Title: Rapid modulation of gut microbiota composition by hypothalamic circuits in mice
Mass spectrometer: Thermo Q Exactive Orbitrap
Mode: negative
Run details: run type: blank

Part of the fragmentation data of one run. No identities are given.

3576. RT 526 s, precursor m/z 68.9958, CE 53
58.774 (999)

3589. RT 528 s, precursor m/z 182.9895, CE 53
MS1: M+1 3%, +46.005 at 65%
68.996 (999)
112.987 (268)

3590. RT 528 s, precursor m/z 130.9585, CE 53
91.990 (999)
109.616 (542)
62.509 (510)
66.679 (471)
51.429 (416)

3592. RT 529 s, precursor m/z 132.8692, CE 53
132.869 (999)
68.996 (226)
115.005 (151)
71.014 (102)
78.959 (95)
91.993 (79)
112.987 (78)
115.847 (68)
76.970 (63)

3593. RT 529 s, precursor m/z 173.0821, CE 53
154.949 (999)
76.970 (248)
91.993 (154)
144.003 (116)

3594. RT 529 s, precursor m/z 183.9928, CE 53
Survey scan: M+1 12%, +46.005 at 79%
68.996 (999)
69.999 (378)
113.990 (245)
91.992 (202)
112.987 (125)
143.844 (106)
75.980 (102)
80.905 (96)
63.973 (86)
56.079 (82)

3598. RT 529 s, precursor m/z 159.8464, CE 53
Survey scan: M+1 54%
159.846 (999)
98.960 (346)
134.935 (303)
91.989 (275)

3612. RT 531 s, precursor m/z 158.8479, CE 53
158.848 (999)
91.993 (96)
56.627 (65)

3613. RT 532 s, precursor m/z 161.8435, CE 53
161.844 (999)
125.074 (110)
60.885 (99)
154.014 (98)

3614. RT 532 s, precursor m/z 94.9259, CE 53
94.926 (999)
78.337 (145)
72.100 (134)
54.087 (130)
86.674 (127)
91.768 (120)

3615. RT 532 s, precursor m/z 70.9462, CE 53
61.172 (999)
55.177 (877)
53.333 (876)
55.395 (872)

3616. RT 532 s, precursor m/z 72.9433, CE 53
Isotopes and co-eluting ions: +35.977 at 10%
54.831 (999)
57.497 (901)
55.272 (880)
58.084 (812)
67.685 (810)
